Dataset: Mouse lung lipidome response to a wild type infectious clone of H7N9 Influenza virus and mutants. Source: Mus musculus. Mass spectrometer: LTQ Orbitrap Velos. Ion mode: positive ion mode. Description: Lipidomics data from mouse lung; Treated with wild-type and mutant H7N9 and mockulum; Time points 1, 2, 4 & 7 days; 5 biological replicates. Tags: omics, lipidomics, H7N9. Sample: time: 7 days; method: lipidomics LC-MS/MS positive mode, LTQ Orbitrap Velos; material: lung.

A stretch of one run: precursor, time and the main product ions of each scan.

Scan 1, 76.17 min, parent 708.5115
strong (>30%): 551.3272 495.2652
medium (5-30%): 607.3909 439.2021 100.1122
weak (<5%): 184.0731

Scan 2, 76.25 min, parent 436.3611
strong (>30%): 391.2604 100.1066
medium (5-30%): 419.3577 418.3907
weak (<5%): 376.3337 337.1510 324.9427 322.8599 123.0308

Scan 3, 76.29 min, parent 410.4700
strong (>30%): 393.3088 392.3047
medium (5-30%): 375.3244 374.3856 369.1644 365.3615 364.3240 352.2951 350.3325 311.1999 217.0669 123.1105 100.1112 97.1184

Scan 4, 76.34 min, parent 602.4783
strong (>30%): 585.5121 584.4952
medium (5-30%): 593.9968 567.4807 566.4297 557.3871 545.5574 544.4719 542.5704 539.3952 503.4582 467.4052 447.4666 156.0572

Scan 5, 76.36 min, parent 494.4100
strong (>30%): 449.3057 439.1610
medium (5-30%): 477.3325 476.3889 450.0174 448.3052
weak (<5%): 459.3491 458.4649 436.2193 434.1792 395.2986 383.2574 364.2424 259.0938

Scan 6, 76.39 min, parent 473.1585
strong (>30%): 237.0830 195.0359
medium (5-30%): 417.2184 361.1576 116.9682 103.0756
weak (<5%): 100.1121

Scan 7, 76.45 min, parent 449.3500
strong (>30%): 431.2977 309.1758 291.1443 290.1549 289.0735 142.1013 141.1144
medium (5-30%): 432.2120 413.3944 389.3871 308.2625 143.1337 100.0853 99.0883

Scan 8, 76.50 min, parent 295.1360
strong (>30%): 277.1692 237.0834
medium (5-30%): 278.2081 267.2759 259.2103 253.1655 249.1483 235.1612 221.0808 207.1031 179.1754 149.0474 137.1329 123.0852

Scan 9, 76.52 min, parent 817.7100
strong (>30%): 799.7910 184.0064
medium (5-30%): 800.7831 799.0471 757.7469 186.0549 185.0199
weak (<5%): 782.8223 781.9559 772.8273 771.8574 759.5500 729.7013 676.6614

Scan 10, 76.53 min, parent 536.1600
strong (>30%): 415.0365 299.0617 281.0511 149.0448
medium (5-30%): 503.1067 476.8701 417.8565 359.0282 344.9760 341.0176 223.0632 221.0840 167.0552 100.1121

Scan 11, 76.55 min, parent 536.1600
strong (>30%): 519.0694 503.1270
medium (5-30%): 517.5901 281.0552
weak (<5%): 519.7141 476.6521

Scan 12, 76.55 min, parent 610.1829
strong (>30%): 355.0698 299.0619 285.0096 281.0513 221.0843 149.0449
medium (5-30%): 418.9959 400.9848 344.9759 283.2632 266.9988 239.0948 167.0553 100.1122

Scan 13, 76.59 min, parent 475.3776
strong (>30%): 457.3388 419.1902 289.1085
medium (5-30%): 458.4344 417.4501 415.3132 363.2374 317.1451 307.2298 303.1985 141.0165 113.0921 99.0687 85.0923

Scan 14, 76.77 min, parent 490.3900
strong (>30%): 473.4052 472.4254 445.3810 391.3061
medium (5-30%): 471.6564 455.3739 454.4721 435.2065 432.2769 430.2871 427.2801 402.2440 373.3007 183.1537

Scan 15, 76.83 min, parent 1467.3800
strong (>30%): 1449.4897 1431.4084 1423.9980
medium (5-30%): 1450.7682 1448.4067 1428.5669 1413.8958 1407.5394 1110.7697 916.0769 840.9143 818.1044 584.9324 409.3957

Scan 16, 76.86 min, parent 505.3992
strong (>30%): 487.5092
medium (5-30%): 496.9640 489.1040 488.4689 486.7124 460.2928 447.4431 446.5048 445.4516 417.4019 391.4174 375.3344 333.3094 283.0937

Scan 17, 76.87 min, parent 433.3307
strong (>30%): 322.8657 320.8936 293.1196 289.0656 275.0960 141.1022 127.0488
medium (5-30%): 415.3247 318.9167 307.1780 210.8683 148.9476 99.0439
weak (<5%): 416.2661

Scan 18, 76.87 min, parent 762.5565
strong (>30%): 184.0733 100.1123
medium (5-30%): 607.3917 551.3283 495.2662
weak (<5%): 663.4531 185.0770

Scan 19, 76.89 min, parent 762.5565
strong (>30%): 663.4214
medium (5-30%): 744.7596 607.3369 183.9500
weak (<5%): 745.7202 702.5281 664.5886

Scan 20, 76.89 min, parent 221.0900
strong (>30%): 221.0879 118.9837
medium (5-30%): 179.0412 161.0306
weak (<5%): 136.9944 132.9994 116.9681 104.9681 102.9525 90.9525

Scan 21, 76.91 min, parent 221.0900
strong (>30%): 203.1118 161.0474
medium (5-30%): 185.1952 179.0612 175.1983 165.1646 163.0759 151.1778 149.1144 147.0858 135.1317 133.0376 123.0823 113.1445

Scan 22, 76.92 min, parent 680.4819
strong (>30%): 606.3791 550.3165 494.2532 493.2495 100.1121
medium (5-30%): 680.4816 651.0014 549.3148 512.2690 496.2673 495.2656 440.2110 439.1973 438.1906

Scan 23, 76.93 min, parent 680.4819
strong (>30%): 662.4763
medium (5-30%): 663.4642 645.5881 624.4064 622.5312 608.2849
weak (<5%): 644.5793 635.5835 634.8267 621.5907 620.5615 617.6762 606.5715 563.3988

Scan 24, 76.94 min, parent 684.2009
strong (>30%): 429.0884 359.0286 355.0699 341.0178 225.0428 221.0840 149.0449
medium (5-30%): 400.9852 299.0620 285.0096 281.0511 239.0949 167.0550 100.1122

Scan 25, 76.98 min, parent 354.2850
strong (>30%): 337.1943 175.0504 103.0258
medium (5-30%): 336.1522

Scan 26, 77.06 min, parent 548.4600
strong (>30%): 531.3539 530.3782 449.2827
medium (5-30%): 512.5679 503.4151 502.5371 491.5027 490.4265 488.2996 475.5088 461.4367 448.3568 418.3084 305.1187

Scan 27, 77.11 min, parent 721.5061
strong (>30%): 184.0732
medium (5-30%): 212.2548 185.0766 100.1119
weak (<5%): 666.6562 572.3207 434.3920 379.3972 341.3360 218.8958 218.8737 198.0065 147.1492 91.0061

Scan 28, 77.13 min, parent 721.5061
strong (>30%): 703.6367 661.5500 184.0642
medium (5-30%): 704.6636 679.5576 677.6527 676.8643 665.4821 663.7772 660.8921 595.4358 591.0600 533.3987 377.3997

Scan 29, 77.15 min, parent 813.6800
strong (>30%): 795.7878 184.0247
medium (5-30%): 795.1062 628.6956
weak (<5%): 796.7275 753.7064 184.8832

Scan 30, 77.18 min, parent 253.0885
strong (>30%): 235.1093 210.9437
medium (5-30%): 217.2070 195.0373 193.0358 169.0168 59.0789
weak (<5%): 236.2365 225.1548 207.1524 197.1765 179.1514 175.1147 123.0348

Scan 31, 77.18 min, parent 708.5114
strong (>30%): 551.3276 495.2657
medium (5-30%): 607.3909 439.2030 100.1122
weak (<5%): 184.0732

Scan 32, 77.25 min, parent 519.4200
strong (>30%): 501.4346
medium (5-30%): 510.7068 503.2054 502.3634 500.5732 483.4339 474.3290 473.4212 463.4374 461.2389 460.3272 459.3151 420.3584 280.9691

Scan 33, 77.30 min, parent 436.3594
strong (>30%): 391.2736 100.0985
medium (5-30%): 419.2445 418.3403
weak (<5%): 417.3493 400.3436 392.2518 390.1662 378.4011 376.4310 337.1418 324.9565 323.0978

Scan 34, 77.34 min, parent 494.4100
strong (>30%): 449.3770 439.1992
medium (5-30%): 477.3531 476.4221 448.4120 434.4224
weak (<5%): 459.3085 458.2701 437.3359 436.4116 431.2886 395.4116 383.1550 259.0918

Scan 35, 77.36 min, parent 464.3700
strong (>30%): 447.2027 446.4472 419.2663
medium (5-30%): 404.2929
weak (<5%): 448.1805 428.3911 422.3839 421.3049 420.2173 407.2996 406.3316 405.2743 401.2817 334.1481

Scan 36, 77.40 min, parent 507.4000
strong (>30%): 489.4789 462.3779
medium (5-30%): 490.5534 471.4277 461.3833 449.3646 448.3721 447.4598
weak (<5%): 479.3945 477.3458 450.2767 433.2811 225.0651

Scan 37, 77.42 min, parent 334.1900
strong (>30%): 317.1058 316.2697 299.0162 171.0298 115.1131 101.1080 97.0561
medium (5-30%): 169.1555 167.0479 149.0613 137.0796 113.0650 109.1096 99.0893

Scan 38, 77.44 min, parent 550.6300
strong (>30%): 533.3546 532.5496 495.2990 350.3131 270.3163
medium (5-30%): 541.8168 492.5131 491.3900 451.3307 443.1737 369.0742 295.1510 239.2718 221.0219

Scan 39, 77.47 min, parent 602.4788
strong (>30%): 585.4065 584.5035
medium (5-30%): 593.5267 583.8296 567.4018 544.4857 543.5872 542.5061 539.4155 529.4793 526.3605 470.3199 414.3376 156.1901

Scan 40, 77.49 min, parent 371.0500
strong (>30%): 355.0945 353.2756 329.0039 259.1434
medium (5-30%): 354.2836 352.3974 311.1925 294.9917 241.1541 195.0199 146.9916 128.9738 111.1145 106.1378

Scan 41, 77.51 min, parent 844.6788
strong (>30%): 826.7695 183.9861
medium (5-30%): 827.7576 786.6381 184.9919
weak (<5%): 828.7128 809.8098 808.6165 784.5717 767.5868 662.7076 659.9978 573.5123 549.6118

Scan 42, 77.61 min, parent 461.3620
strong (>30%): 149.0233
medium (5-30%): 387.1720 101.1154 100.1121
weak (<5%): 455.9019 447.4661 389.2508 329.1556 281.7077 211.8350 174.1414 165.0083 135.8186 130.8736

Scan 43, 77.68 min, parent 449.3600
strong (>30%): 431.3652 309.1330 291.1062 290.1246 289.1541 142.0504 141.0496
medium (5-30%): 432.4566 413.3662 391.3391 389.2585 308.1827 307.2861 143.0964

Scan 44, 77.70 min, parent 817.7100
strong (>30%): 799.7520 183.9966
medium (5-30%): 800.7767 799.0880 186.0397 184.9577
weak (<5%): 781.7800 771.8228 759.7419 758.7175 757.8883 755.7880 632.7904 629.6277

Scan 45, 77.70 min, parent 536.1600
strong (>30%): 476.8702 415.0367 299.0617 281.0511 149.0448
medium (5-30%): 503.1070 417.8565 359.0287 344.9761 341.0179 223.0633 221.0842 167.0553 100.1122

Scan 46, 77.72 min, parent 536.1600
strong (>30%): 519.0635 503.0947
medium (5-30%): 281.0288
weak (<5%): 519.7566 517.5839

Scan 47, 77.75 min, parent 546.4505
strong (>30%): 447.3684
medium (5-30%): 529.4227 528.4492
weak (<5%): 486.4511 470.6530 446.3387

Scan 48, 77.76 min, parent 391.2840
strong (>30%): 279.1530 149.0070 113.0865
medium (5-30%): 373.3546 261.0464 166.9877
weak (<5%): 374.3226 333.2967 331.3174 279.8158

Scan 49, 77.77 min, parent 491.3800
strong (>30%): 473.4081
medium (5-30%): 483.0591 474.3950 455.3830 446.4077 435.2773 433.3186 431.2670 417.2711 403.3104 392.3382 391.4027 333.2036 123.0264

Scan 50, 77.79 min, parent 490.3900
strong (>30%): 473.3227 472.4408 445.4013 391.2522
medium (5-30%): 471.7740 455.3189 454.4698 437.3604 433.4082 432.2385 431.2783 430.3448 409.3668 403.1180

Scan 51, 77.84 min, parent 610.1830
strong (>30%): 355.0696 285.0096
medium (5-30%): 418.9952 415.0364 400.9845 299.0617 283.2632 281.0511 239.0946 221.0841 149.0448 100.1122
weak (<5%): 344.9760 266.9990

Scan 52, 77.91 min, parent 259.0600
strong (>30%): 242.1339 241.1475 199.1517
medium (5-30%): 231.2497 227.2561 218.2675 217.1762 189.2151 185.1249 175.1432 157.0236 135.0309 109.0391 59.0746

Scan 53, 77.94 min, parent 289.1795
strong (>30%): 272.1441 271.2160 228.9756 106.0711
medium (5-30%): 261.1625 253.2186 247.1385 243.2170 231.0945 230.0840 228.2063 227.2704 107.1172 88.1055

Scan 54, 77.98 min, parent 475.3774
strong (>30%): 475.3707 457.3391 419.1747
medium (5-30%): 458.3488 417.2314 415.2589 321.1871 317.2200 307.1213 303.1163 289.0337 155.1549 141.0150 99.0520

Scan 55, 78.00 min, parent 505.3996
strong (>30%): 487.4848
medium (5-30%): 497.0136 488.3337 477.4030 469.4842 463.9220 461.3368 460.2393 459.3822 447.3607 446.4164 445.3861 429.1195 406.0510

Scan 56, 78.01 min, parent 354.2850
strong (>30%): 337.1593 175.0278 103.0580
medium (5-30%): 336.2831

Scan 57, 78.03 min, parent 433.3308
strong (>30%): 322.8478 320.8356 289.0644 275.0637 141.0412 127.0369 85.0972
medium (5-30%): 416.1891 415.2896 375.3047 307.1521 293.0661 210.9784 148.9060

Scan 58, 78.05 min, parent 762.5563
strong (>30%): 184.0732 100.1122
medium (5-30%): 551.3279 495.2658
weak (<5%): 607.3906 439.2037 185.0770 124.9998

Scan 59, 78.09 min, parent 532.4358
strong (>30%): 515.4496 514.3663 433.3418
medium (5-30%): 487.4039 475.7921 474.4880 473.7309 472.4514 469.3963 415.3617 402.3269
weak (<5%): 516.3803 497.4129 496.6034

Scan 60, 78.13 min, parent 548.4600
strong (>30%): 100.1122
medium (5-30%): 101.1155
weak (<5%): 336.7164 336.0928 306.1430 305.1384 167.1049 166.9061 133.0846 123.1162 123.0810 113.0605 109.1012 102.9377

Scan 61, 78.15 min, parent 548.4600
strong (>30%): 531.5288 530.4885 449.4145
medium (5-30%): 513.4047 512.5305 503.3078 502.2498 490.3753 489.5631 488.4198 460.9883 448.3724 418.3061 305.2036

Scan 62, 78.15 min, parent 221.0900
strong (>30%): 221.0878 161.0306 118.9837
medium (5-30%): 179.0412 104.9681
weak (<5%): 136.9942 132.9994 116.9681 102.9525 90.9525

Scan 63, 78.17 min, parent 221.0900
strong (>30%): 203.1280 161.0491
medium (5-30%): 204.1006 180.0470 179.1247 177.2065 165.1507 163.1753 137.1618 133.0540 125.0908 123.1451
weak (<5%): 175.1690 118.9431

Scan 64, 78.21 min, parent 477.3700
strong (>30%): 460.2563 459.3869
medium (5-30%): 441.3045 432.3391 431.3562 421.2716 419.2984 417.2720 403.2390 389.3482 347.2852
weak (<5%): 420.3571 255.1104 151.1778

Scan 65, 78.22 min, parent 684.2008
strong (>30%): 359.0284 355.0697 341.0178 221.0842 149.0447
medium (5-30%): 429.0886 400.9850 299.0615 285.0095 281.0512 239.0946 225.0427 223.0648 100.1122

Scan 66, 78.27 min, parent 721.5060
strong (>30%): 184.0731
medium (5-30%): 185.0770 100.1122
weak (<5%): 665.4818 641.3976 561.0579 471.2470 406.8310 217.7653 209.0237 170.2116 148.8846

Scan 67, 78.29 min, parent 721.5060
strong (>30%): 704.6604 703.5470 663.5463 661.4675 184.0862
medium (5-30%): 685.5193 676.7045 675.4910 665.2462 645.3846 633.4596 603.5565 441.3188 370.0201

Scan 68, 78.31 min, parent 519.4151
strong (>30%): 501.4217
medium (5-30%): 503.2000 502.3576 500.4812 483.5036 475.5222 474.3464 461.2998 460.3782 459.3711 445.3120 443.3115 420.3718 313.1272

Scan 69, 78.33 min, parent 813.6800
strong (>30%): 795.7527 184.0074
medium (5-30%): 628.6473
weak (<5%): 796.6799 794.9353 755.6361 753.6095 184.9099

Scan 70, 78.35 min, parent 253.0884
strong (>30%): 168.9839 108.9266
medium (5-30%): 211.0309 195.0360 132.9629 126.9371 116.9680 100.1122
weak (<5%): 235.1655 195.1011 150.9734 149.1327 109.1011 95.0856

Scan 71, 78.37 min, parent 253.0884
strong (>30%): 235.1733 210.9933
medium (5-30%): 217.1557 207.1757 195.0302 193.0560 168.9469
weak (<5%): 236.1884 225.1644 197.0166 196.0692 177.0832 151.1185 121.0785

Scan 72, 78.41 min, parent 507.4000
strong (>30%): 489.4886 462.3498
medium (5-30%): 490.3724 488.7189 471.5156 461.3744 450.0042 449.2357 448.3284 447.3106
weak (<5%): 446.4064 433.2922 419.2875 377.1941

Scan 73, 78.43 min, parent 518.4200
strong (>30%): 501.3453 500.3499 419.3603
medium (5-30%): 483.3068 476.3898 473.3430 461.4897 460.2407 459.3037 458.3783 455.3422 445.3272 211.1109 123.1287

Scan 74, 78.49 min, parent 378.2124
strong (>30%): 361.3262 360.3544
medium (5-30%): 359.2957 343.2386 320.2423 318.1523 315.2822 279.1351 123.0637 115.0251 113.0920 100.1246 99.0576 97.0539

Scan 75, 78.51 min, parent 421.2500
strong (>30%): 403.3094
medium (5-30%): 404.3631 385.3944 379.0863 375.2902 363.1585 361.2849 321.1869 309.2485 277.2015 276.0702
weak (<5%): 137.0773 127.1713 123.0313

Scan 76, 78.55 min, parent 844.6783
strong (>30%): 826.7720 183.9800
medium (5-30%): 827.6733 786.7283 784.7428 659.6786
weak (<5%): 825.7369 809.8873 808.7546 798.7438 763.6246 745.8610 727.7080 185.0708

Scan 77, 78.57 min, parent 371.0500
strong (>30%): 355.1090 353.2554 329.0026 259.1759
medium (5-30%): 354.2067 352.3155 335.2265 311.1205 295.0233 283.1814 241.0806 195.0161 147.0465 129.0934

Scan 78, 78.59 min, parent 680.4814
strong (>30%): 663.5420 662.4526
medium (5-30%): 645.5428 624.3889 623.5604 622.5627 620.5333 617.4844 606.7207 563.4418
weak (<5%): 635.7903 621.5563 604.5786 550.2504

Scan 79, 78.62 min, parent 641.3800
strong (>30%): 624.5023 623.6849 622.8932 583.5677 581.4282 283.2677 195.0646
medium (5-30%): 605.4360 597.6352 596.6811 565.5136 495.4622 453.4783 339.2669

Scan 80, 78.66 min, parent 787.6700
strong (>30%): 769.6227 183.9888
medium (5-30%): 770.6288 727.6398
weak (<5%): 751.5920 744.6038 729.6071 728.6752 713.4043 693.5565 657.4587 589.3977 525.3284 184.8722

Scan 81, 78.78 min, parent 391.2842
strong (>30%): 279.0923 148.9660 113.0680
medium (5-30%): 373.3211 261.0916 166.9835
weak (<5%): 333.2420

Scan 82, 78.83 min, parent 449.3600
strong (>30%): 431.3622 309.2913 291.1533 290.2176 289.1495 142.0811 141.0564
medium (5-30%): 433.2088 432.2992 391.2387 389.3098 308.2629 307.2628 100.0841

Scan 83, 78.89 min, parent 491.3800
strong (>30%): 473.4200
medium (5-30%): 482.9026 474.4704 455.4877 446.4662 435.1611 433.4291 431.3306 417.3220 403.1384 392.4191 391.2731 295.2364 193.0933

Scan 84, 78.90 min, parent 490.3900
strong (>30%): 473.3289 472.4532 445.3294 391.2923
medium (5-30%): 481.5028 455.2762 448.4537 444.3233 432.4076 431.2825 430.2946 428.2630 392.0350 308.9720

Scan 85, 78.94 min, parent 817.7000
strong (>30%): 799.7854 183.9853
medium (5-30%): 800.7379 759.7584 186.0014 184.9392
weak (<5%): 798.9777 781.9207 757.7693 757.1150 755.5986 676.6918 632.7151

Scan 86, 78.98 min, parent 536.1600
strong (>30%): 476.8702 415.0367 299.0618 281.0512 149.0449
medium (5-30%): 503.1070 417.8568 359.0284 344.9763 341.0178 223.0634 221.0844 167.0553 100.1122

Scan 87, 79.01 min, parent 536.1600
strong (>30%): 519.0654 503.0870
medium (5-30%): 517.5851 281.0076
weak (<5%): 478.1659

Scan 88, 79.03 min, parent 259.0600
strong (>30%): 242.1757 241.2691 216.9805 199.0921
medium (5-30%): 242.9782 231.2307 213.9207 203.2304 189.1047 185.1290 183.1505 163.1678 149.0904 123.0675

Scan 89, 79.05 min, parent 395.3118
strong (>30%): 377.3132
medium (5-30%): 378.3007 359.4196 349.4300 337.2451 335.2464 307.2566 191.1431 151.1194 137.1281 123.1244 109.1031
weak (<5%): 333.4153 165.1306

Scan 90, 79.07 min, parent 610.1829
strong (>30%): 355.0698 299.0618 285.0096 281.0514 221.0842 149.0449
medium (5-30%): 418.9945 400.9843 344.9761 283.2632 266.9990 239.0946 167.0553 100.1121

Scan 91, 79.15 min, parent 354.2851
strong (>30%): 337.2109 175.0201 103.0671
medium (5-30%): 336.3301
